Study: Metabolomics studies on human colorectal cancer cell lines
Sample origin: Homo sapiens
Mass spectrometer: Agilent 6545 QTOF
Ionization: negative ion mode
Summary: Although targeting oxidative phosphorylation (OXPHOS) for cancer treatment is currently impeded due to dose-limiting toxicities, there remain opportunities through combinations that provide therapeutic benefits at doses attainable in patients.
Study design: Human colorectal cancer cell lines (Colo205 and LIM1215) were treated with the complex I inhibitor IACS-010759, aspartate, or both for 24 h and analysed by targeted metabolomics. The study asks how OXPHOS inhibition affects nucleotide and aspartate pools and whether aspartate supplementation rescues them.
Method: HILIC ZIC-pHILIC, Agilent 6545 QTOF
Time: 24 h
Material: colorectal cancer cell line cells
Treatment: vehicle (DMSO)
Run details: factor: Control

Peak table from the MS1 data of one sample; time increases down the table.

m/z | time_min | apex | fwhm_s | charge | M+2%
425.994 | 15.77 | 3.0e3 | 18 | - | -
426.025 | 15.77 | 2.9e3 | 18 | - | -
312.929 | 15.77 | 2.6e3 | 16 | - | -
111.001 | 15.77 | 2.4e3 | 14 | - | -
817.140 | 15.77 | 2.1e3 | 27 | - | -
502.009 | 15.78 | 1.1e4 | 14 | 1 | 14
520.019 | 15.78 | 9.5e3 | 14 | 1 | -
134.047 | 15.78 | 5.9e3 | 23 | - | -
288.974 | 15.78 | 5.8e3 | 46 | - | -
520.045 | 15.78 | 4.9e3 | 4 | - | -
134.062 | 15.78 | 3.2e3 | 18 | - | -
125.900 | 15.78 | 2.8e3 | 43 | - | -
716.102 | 15.78 | 2.4e3 | 11 | - | -
390.042 | 15.78 | 2.2e3 | 13 | - | -
325.183 | 15.79 | 6.4e3 | 57 | 1 | -
348.059 | 15.79 | 6.3e3 | 18 | - | -
339.199 | 15.79 | 3.7e3 | 22 | - | -
348.083 | 15.79 | 3.3e3 | 16 | - | -
325.204 | 15.79 | 3.1e3 | 55 | - | -
450.051 | 15.79 | 2.5e3 | 23 | - | -
268.010 | 15.79 | 2.3e3 | 37 | - | -
958.968 | 15.80 | 8.2e3 | 30 | - | -
390.018 | 15.80 | 4.6e3 | 26 | - | -
251.033 | 15.80 | 2.6e3 | 5 | - | -
717.096 | 15.80 | 2.4e3 | 21 | - | -
136.863 | 15.81 | 3.6e3 | 25 | - | -
252.883 | 15.81 | 3.1e3 | 24 | - | -
350.887 | 15.81 | 2.3e3 | 34 | - | -
134.865 | 15.83 | 9.8e3 | 24 | - | -
326.031 | 15.83 | 4.9e3 | 46 | - | -
350.865 | 15.83 | 4.4e3 | 37 | - | -
277.049 | 15.83 | 3.0e3 | 21 | - | -
211.000 | 15.83 | 2.9e3 | 17 | - | -
416.111 | 15.83 | 2.6e3 | 13 | - | -
338.971 | 15.83 | 2.3e3 | 34 | - | -
150.889 | 15.83 | 2.3e3 | 30 | - | -
534.151 | 15.83 | 2.3e3 | 14 | - | -
737.080 | 15.83 | 2.2e3 | 18 | - | -
371.048 | 15.83 | 2.1e3 | 13 | - | -
134.880 | 15.84 | 4.3e3 | 19 | - | -
